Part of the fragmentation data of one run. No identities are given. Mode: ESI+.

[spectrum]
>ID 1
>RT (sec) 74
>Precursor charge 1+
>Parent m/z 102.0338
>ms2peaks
(56.9653, 177) (60.0448, 45) (60.9581, 36) (71.9522, 146) (74.0602, 43) (78.9973, 33) (84.9598, 999) (97.0076, 154)

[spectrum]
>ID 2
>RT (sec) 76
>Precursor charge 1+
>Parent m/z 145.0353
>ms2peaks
(61.0112, 30) (72.0811, 168) (84.9598, 632) (85.9633, 21) (97.0079, 72) (100.1123, 26) (102.9709, 78) (104.0088, 22) (116.9974, 21) (121.9659, 145)
(122.0192, 999) (126.9560, 32)

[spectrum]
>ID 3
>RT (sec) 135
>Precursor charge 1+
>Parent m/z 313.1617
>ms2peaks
(61.9480, 62) (86.0965, 60) (110.8567, 51) (116.1509, 63) (220.9042, 59) (238.8423, 75) (248.9012, 242) (266.9123, 132) (270.0954, 64) (313.1594, 999)

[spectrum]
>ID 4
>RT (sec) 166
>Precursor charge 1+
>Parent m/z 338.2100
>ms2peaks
(84.0812, 34) (86.0970, 28) (111.0440, 31) (124.1143, 26) (126.0922, 140) (154.0844, 114) (156.8490, 28) (164.0699, 45) (181.0970, 230) (182.0817, 49)
(193.7732, 28) (194.1183, 64) (196.0972, 999) (197.0822, 194) (225.1208, 291) (338.2050, 506)

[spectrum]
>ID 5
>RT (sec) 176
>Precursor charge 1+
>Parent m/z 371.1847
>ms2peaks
(61.9152, 53) (73.0656, 80) (75.0363, 51) (83.0857, 68) (89.0600, 81) (117.0915, 91) (133.0863, 97) (238.1129, 69) (337.6852, 66) (371.1837, 999)

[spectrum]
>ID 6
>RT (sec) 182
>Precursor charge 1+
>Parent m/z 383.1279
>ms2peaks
(86.0965, 29) (116.0711, 28) (180.1021, 68) (259.1454, 21) (273.1605, 77) (301.1545, 999) (302.1577, 100)

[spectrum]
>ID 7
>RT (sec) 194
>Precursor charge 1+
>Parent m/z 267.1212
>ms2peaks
(119.0860, 20) (145.1009, 26) (149.0961, 48) (161.0966, 103) (189.0913, 47) (203.1063, 22) (207.1017, 999) (208.1057, 81) (209.0488, 25) (221.1179, 128)
(227.0592, 211) (245.0699, 378) (249.1117, 146) (263.0806, 164) (267.1216, 242)

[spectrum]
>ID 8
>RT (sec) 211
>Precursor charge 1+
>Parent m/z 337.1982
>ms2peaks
(79.0546, 80) (91.1081, 79) (112.0690, 75) (131.0869, 74) (147.1177, 96) (149.0969, 102) (197.0966, 135) (256.7828, 94) (273.1841, 94) (319.1552, 222)
(319.1897, 934) (337.2011, 999)

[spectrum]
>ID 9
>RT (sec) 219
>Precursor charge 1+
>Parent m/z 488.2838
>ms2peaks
(110.0713, 75) (178.0978, 243) (180.1026, 39) (184.1081, 73) (196.1082, 999) (197.1116, 54) (345.1443, 51)

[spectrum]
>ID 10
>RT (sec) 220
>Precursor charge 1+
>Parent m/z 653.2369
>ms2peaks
(76.9372, 59) (164.9992, 57) (180.1020, 133) (333.0632, 801) (343.1631, 999) (354.2889, 64)

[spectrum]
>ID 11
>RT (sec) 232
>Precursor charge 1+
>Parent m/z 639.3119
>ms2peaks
(212.0662, 596) (224.0661, 800) (225.0701, 35) (337.1499, 36) (345.1555, 999) (346.1589, 117) (389.1457, 555) (390.1496, 29) (469.2559, 21) (470.2407, 152)
(471.2420, 25) (514.2297, 396) (639.3109, 101)

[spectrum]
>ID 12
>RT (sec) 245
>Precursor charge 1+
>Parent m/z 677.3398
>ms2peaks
(50.0240, 34) (58.9057, 35) (126.0912, 360) (140.0681, 54) (180.1022, 999) (181.1051, 95) (224.9854, 53) (304.2024, 51) (324.1078, 89) (329.1835, 215)
(359.1910, 46) (379.0020, 47) (383.1287, 54)

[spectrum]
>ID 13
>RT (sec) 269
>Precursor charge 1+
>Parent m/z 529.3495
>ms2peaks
(91.9339, 30) (168.1020, 70) (186.0753, 39) (191.1055, 46) (219.1012, 136) (280.3476, 34) (305.1704, 36) (329.9908, 36) (361.2371, 154) (447.2453, 52)
(465.2511, 56) (529.3540, 999)

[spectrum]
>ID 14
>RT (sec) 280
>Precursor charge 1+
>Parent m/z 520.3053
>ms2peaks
(50.0301, 21) (50.9897, 25) (75.9823, 30) (81.0703, 35) (159.1169, 35) (211.9065, 33) (489.6549, 36) (520.3055, 999)

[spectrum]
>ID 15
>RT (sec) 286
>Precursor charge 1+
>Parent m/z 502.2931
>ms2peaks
(81.0700, 35) (81.9231, 28) (82.9760, 27) (95.0858, 44) (107.0855, 36) (119.0865, 37) (120.9423, 27) (123.1170, 39) (171.1167, 29) (502.2954, 999)

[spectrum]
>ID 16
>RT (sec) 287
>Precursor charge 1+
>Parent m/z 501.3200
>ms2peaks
(81.0703, 105) (87.0062, 67) (91.9136, 94) (93.0700, 72) (95.0784, 72) (95.0856, 96) (96.1246, 69) (107.0854, 81) (109.1014, 79) (147.1174, 68)
(188.9531, 70) (419.7399, 72) (501.3177, 999)

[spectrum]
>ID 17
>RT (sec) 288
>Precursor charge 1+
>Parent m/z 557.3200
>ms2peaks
(99.0747, 36) (99.0810, 40) (108.0813, 69) (150.0909, 44) (168.1021, 810) (180.1018, 201) (201.1275, 39) (203.9566, 37) (219.1368, 52) (229.1226, 50)
(247.1330, 999) (263.2084, 40) (265.1430, 285) (275.1753, 59) (293.1856, 659) (316.8734, 40) (504.6127, 43)

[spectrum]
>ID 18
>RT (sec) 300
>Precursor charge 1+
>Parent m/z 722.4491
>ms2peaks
(126.0920, 36) (138.0916, 26) (166.0867, 26) (168.1019, 136) (180.1021, 999) (181.1067, 26) (275.1782, 23) (287.1766, 81) (293.1877, 33) (305.1863, 209)
(306.1893, 23) (430.2703, 324)

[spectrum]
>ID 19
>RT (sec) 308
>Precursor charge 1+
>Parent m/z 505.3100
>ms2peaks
(59.0322, 65) (69.0703, 63) (77.9606, 68) (78.0348, 72) (81.0701, 106) (90.9768, 111) (91.9107, 132) (93.0701, 74) (95.0856, 109) (98.0602, 71)
(105.0704, 78) (109.1014, 123) (119.0858, 96) (121.1010, 100) (132.8860, 66) (133.1010, 75) (174.0481, 71) (180.1024, 130) (249.0236, 73) (505.3160, 999)

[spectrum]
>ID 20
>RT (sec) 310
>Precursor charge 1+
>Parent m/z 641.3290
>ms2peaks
(202.0838, 20) (212.0660, 374) (224.0660, 999) (225.0692, 58) (315.1676, 165) (337.1497, 616) (338.1525, 57) (349.1501, 90)

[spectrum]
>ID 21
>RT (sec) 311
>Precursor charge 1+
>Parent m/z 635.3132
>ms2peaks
(140.0684, 44) (180.1019, 44) (206.0487, 29) (224.0600, 210) (242.0691, 32) (318.1897, 23) (331.0981, 25) (331.1353, 199) (343.1401, 187) (349.1440, 999)
(350.1466, 92) (367.1546, 283) (385.1452, 93) (456.2173, 106) (462.3228, 31) (510.2265, 131) (635.3140, 35)

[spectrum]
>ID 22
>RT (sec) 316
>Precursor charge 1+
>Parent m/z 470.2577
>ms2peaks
(80.9482, 79) (81.0702, 22) (95.0855, 26) (107.0852, 23) (109.1012, 23) (121.1010, 24) (145.1012, 44) (147.1169, 25) (180.1019, 81) (429.2314, 330)
(430.2334, 42) (447.2424, 999) (448.2459, 164)

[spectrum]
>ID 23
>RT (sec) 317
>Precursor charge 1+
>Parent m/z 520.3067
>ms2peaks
(70.0197, 27) (149.8430, 27) (166.8560, 27) (261.2533, 28) (371.1258, 31) (501.3536, 106) (502.3604, 110) (520.3067, 999)

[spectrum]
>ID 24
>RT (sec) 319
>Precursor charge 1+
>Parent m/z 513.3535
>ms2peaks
(73.9852, 21) (95.0865, 22) (289.1795, 32) (312.1020, 24) (345.2424, 52) (361.2360, 43) (363.3579, 28) (395.2260, 49) (413.2361, 370) (414.2406, 121)
(431.2474, 527) (432.2495, 52) (449.2622, 227) (450.2637, 33) (467.2688, 135) (513.3605, 999)

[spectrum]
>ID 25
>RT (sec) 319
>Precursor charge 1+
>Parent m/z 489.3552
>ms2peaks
(71.0859, 415) (81.0701, 901) (93.0701, 653) (95.0854, 419) (97.0652, 417) (107.0856, 878) (109.1018, 999) (119.0143, 371) (121.1011, 507) (132.1023, 701)
(133.1018, 478) (140.1417, 373) (147.1171, 611) (157.1020, 413) (175.1119, 433) (230.9460, 397) (256.8084, 481) (296.9760, 430) (472.2005, 501)

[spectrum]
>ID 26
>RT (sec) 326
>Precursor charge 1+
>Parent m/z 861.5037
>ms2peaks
(80.9482, 229) (120.8449, 35) (132.9965, 32) (134.8577, 38) (151.9309, 41) (177.1712, 37) (328.7303, 35) (345.9558, 37) (413.2665, 138) (435.2480, 999)
(436.2500, 65) (471.2253, 329) (471.3078, 72)

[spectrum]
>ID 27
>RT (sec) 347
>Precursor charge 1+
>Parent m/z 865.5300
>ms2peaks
(77.9675, 24) (80.9481, 999) (82.9452, 312) (91.9079, 22) (91.9130, 96) (256.0804, 23) (387.1982, 25) (435.2520, 90) (436.2562, 36) (437.2614, 166)
(471.2288, 26) (473.2389, 349) (474.2420, 48) (475.2426, 34) (521.3563, 29) (551.1528, 30) (611.1686, 28) (778.2792, 26)

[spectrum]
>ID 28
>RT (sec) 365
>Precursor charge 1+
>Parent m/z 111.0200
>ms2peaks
(55.0183, 21) (55.0548, 46) (56.9651, 27) (70.0655, 27) (72.9373, 44) (77.9991, 121) (87.0042, 999) (88.0044, 469) (89.0021, 35) (93.0700, 49)
(96.0094, 99) (97.0097, 217)

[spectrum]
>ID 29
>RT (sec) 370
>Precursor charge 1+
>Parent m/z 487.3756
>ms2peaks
(131.8625, 61) (231.1385, 56) (294.6819, 48) (487.3822, 999)

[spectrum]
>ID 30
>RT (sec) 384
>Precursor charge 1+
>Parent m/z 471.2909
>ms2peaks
(99.0267, 33) (106.0442, 39) (109.1011, 42) (141.0729, 71) (149.0962, 39) (153.9190, 36) (160.8882, 32) (281.0082, 34) (397.2960, 36) (429.2870, 128)
(471.2910, 999)

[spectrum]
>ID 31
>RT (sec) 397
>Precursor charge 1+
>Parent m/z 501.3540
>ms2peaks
(102.0562, 40) (102.9547, 42) (112.9677, 41) (120.1550, 43) (300.1066, 46) (501.3503, 999)

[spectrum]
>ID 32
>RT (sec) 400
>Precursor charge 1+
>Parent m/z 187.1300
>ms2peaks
(83.0858, 97) (88.0217, 999) (91.9124, 114) (101.0600, 64) (187.1264, 144)

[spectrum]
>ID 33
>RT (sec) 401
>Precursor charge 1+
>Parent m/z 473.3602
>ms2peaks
(64.9778, 422) (69.0702, 51) (74.9619, 56) (147.1157, 69) (152.0314, 76) (173.1203, 68) (200.9523, 272) (284.7042, 77) (337.1021, 66) (473.3612, 999)

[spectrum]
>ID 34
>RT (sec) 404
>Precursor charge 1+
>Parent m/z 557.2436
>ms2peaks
(62.0415, 43) (65.9562, 49) (90.9769, 454) (92.9729, 49) (97.0842, 49) (103.0389, 67) (141.0018, 44) (149.8302, 52) (158.9640, 56) (308.9662, 59)
(421.2683, 999) (421.3202, 91) (422.2709, 204) (489.2548, 233) (496.3261, 56)

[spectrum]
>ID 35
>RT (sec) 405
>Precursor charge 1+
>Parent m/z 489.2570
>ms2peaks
(65.8928, 26) (75.0265, 47) (80.9484, 38) (82.9453, 49) (90.9769, 277) (141.0734, 61) (291.9678, 33) (421.2692, 999) (422.2738, 185) (489.2567, 137)

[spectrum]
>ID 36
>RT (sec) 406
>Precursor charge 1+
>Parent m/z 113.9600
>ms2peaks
(69.0452, 37) (70.0292, 42) (71.0295, 313) (71.9525, 144) (72.0812, 36) (72.9374, 999) (80.0347, 53) (86.0605, 37) (90.9477, 449) (91.0015, 48)
(91.9106, 32) (96.0810, 73) (108.9585, 70)

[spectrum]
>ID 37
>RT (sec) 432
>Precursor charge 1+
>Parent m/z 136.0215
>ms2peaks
(54.0563, 21) (67.0548, 27) (78.9928, 24) (79.0547, 27) (81.0705, 29) (93.0701, 45) (95.0854, 30) (103.8500, 30) (107.0855, 39) (109.0756, 30)
(118.1066, 28) (136.0216, 999)

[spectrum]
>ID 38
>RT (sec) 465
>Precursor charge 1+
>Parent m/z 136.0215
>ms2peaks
(62.9559, 22) (93.0701, 50) (136.0218, 999)

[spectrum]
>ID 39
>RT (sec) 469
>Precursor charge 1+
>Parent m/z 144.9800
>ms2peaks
(62.9295, 182) (103.9556, 120) (121.9663, 999) (144.9822, 56)

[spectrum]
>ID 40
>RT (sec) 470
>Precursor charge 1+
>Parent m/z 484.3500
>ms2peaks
(64.9779, 18) (214.9391, 14) (321.2768, 538) (322.2801, 70) (484.3516, 999)

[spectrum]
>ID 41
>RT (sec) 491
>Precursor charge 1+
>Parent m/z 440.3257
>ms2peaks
(90.9768, 63) (91.9129, 22) (135.1151, 14) (158.0340, 212) (185.2234, 18) (305.2817, 69) (440.3261, 999)

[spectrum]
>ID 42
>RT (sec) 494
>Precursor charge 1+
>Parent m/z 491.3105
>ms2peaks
(51.0167, 28) (73.9407, 34) (90.9766, 70) (101.0289, 35) (141.0734, 180) (214.9750, 45) (218.9191, 60) (341.2434, 325) (401.2665, 44) (409.6880, 34)
(491.3115, 999)

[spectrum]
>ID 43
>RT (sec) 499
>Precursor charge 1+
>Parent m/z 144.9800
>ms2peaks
(62.9295, 204) (103.9556, 112) (121.9661, 999) (144.9821, 53)

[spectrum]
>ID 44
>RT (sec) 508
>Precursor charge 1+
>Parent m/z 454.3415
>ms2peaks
(69.0711, 5) (72.0500, 5) (79.9130, 5) (91.9129, 7) (114.1455, 7) (137.1365, 6) (165.9301, 6) (172.0497, 166) (193.0522, 7) (213.0892, 30)
(291.9352, 7) (305.2809, 104) (420.3028, 7) (454.3418, 999)

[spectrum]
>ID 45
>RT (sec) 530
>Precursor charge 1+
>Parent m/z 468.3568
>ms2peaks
(56.0172, 35) (69.9176, 34) (186.0656, 157) (422.8800, 52) (468.3599, 999)

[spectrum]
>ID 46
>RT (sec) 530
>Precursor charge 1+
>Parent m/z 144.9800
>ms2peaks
(62.9295, 180) (103.9556, 132) (121.9662, 999) (144.9822, 58)

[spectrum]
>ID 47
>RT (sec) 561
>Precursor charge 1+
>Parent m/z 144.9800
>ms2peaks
(62.9295, 165) (103.9556, 123) (121.9662, 999) (144.9823, 54)

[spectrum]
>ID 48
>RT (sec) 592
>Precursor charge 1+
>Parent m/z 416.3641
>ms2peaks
(89.8791, 57) (111.0093, 48) (145.0308, 57) (150.0677, 97) (151.0755, 999) (177.0917, 72) (191.1077, 207) (222.7806, 50) (416.3662, 414)

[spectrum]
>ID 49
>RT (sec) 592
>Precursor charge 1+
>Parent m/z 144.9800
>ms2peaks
(62.9295, 184) (103.9557, 138) (121.9663, 999) (144.9823, 61)

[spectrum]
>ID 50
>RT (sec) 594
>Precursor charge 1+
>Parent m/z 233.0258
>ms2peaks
(87.9773, 540) (104.0084, 999) (105.0032, 67) (137.8810, 57) (147.0141, 125) (174.1284, 110)

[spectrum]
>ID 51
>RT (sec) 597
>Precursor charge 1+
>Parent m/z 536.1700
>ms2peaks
(73.0472, 92) (91.0575, 210) (149.0452, 217) (167.0558, 396) (195.9703, 88) (221.0853, 30) (223.0643, 47) (225.0431, 45) (239.0953, 97) (263.9587, 74)
(281.0506, 115) (283.0297, 68) (299.0615, 999) (300.0626, 123) (344.9780, 131) (359.0302, 84) (415.0359, 82)

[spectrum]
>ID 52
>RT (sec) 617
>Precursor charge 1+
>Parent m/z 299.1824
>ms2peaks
(90.9768, 71) (162.9981, 299) (253.1785, 108) (299.1832, 999)

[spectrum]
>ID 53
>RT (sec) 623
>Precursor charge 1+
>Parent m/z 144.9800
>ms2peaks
(62.9295, 164) (103.9556, 118) (121.9663, 999) (144.9823, 54)

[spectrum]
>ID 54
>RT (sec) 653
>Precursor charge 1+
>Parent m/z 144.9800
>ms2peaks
(62.9295, 181) (103.9556, 118) (121.9663, 999) (144.9823, 69)

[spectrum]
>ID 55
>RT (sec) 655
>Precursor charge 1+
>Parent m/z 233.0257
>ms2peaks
(87.9771, 523) (104.0083, 999) (105.0036, 87) (147.0144, 272) (180.0194, 53)

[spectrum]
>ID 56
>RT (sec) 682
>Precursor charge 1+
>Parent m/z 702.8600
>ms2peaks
(90.9768, 599) (91.0000, 65) (158.9641, 628) (226.9519, 999) (531.2855, 71)

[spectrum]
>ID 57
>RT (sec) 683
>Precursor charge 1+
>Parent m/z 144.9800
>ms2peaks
(62.9295, 181) (103.9556, 124) (121.9662, 999) (144.9822, 58)

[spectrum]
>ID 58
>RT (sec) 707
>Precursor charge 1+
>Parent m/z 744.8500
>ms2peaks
(64.9778, 567) (90.9769, 46) (158.9643, 46) (200.9524, 999) (226.9519, 34) (336.9271, 221) (404.9142, 44)

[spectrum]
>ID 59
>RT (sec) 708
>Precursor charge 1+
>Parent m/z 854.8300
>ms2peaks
(64.9779, 361) (79.9964, 41) (90.9769, 252) (158.9641, 197) (174.9533, 999) (200.9524, 481) (226.9512, 84) (242.9403, 110) (310.9273, 409) (313.3247, 46)
(336.9273, 52) (375.8254, 64) (378.9165, 310) (448.9115, 48) (757.0941, 65)

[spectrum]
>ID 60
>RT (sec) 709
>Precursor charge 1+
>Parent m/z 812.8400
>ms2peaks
(53.0381, 24) (64.9778, 587) (90.9768, 68) (158.9636, 44) (200.9524, 999) (217.0494, 37) (222.9696, 29) (254.1145, 40) (336.9260, 217) (348.8884, 39)
(415.7966, 37)

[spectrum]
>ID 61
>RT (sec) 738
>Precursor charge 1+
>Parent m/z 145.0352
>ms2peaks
(62.9295, 73) (78.9973, 20) (84.9599, 230) (97.0076, 66) (102.9705, 47) (103.9557, 52) (104.0087, 27) (121.9663, 403) (122.0193, 999) (126.9556, 24)

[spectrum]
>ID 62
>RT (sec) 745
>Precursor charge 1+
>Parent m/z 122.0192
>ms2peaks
(56.9652, 13) (60.9868, 37) (62.9295, 86) (63.0583, 7) (78.9973, 34) (79.0181, 38) (84.9599, 213) (85.1064, 7) (85.9326, 10) (85.9636, 8)
(97.0077, 225) (99.0034, 47) (102.9703, 42) (103.9554, 32) (104.0086, 17) (109.0146, 8) (116.9660, 7) (120.0238, 18) (122.0193, 999)

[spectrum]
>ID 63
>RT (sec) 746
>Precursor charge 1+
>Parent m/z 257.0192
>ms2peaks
(84.9599, 101) (90.9833, 58) (111.0893, 999) (189.0327, 126)

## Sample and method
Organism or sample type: Rattus norvegicus
MS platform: Q Exactive
Study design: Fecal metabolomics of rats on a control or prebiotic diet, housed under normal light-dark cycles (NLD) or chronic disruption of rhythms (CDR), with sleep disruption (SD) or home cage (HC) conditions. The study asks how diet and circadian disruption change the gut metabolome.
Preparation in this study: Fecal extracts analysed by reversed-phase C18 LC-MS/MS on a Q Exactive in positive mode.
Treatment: control diet
Setting: normal light-dark cycle
Material: feces
Project: ONR Primary - Rat - fecal
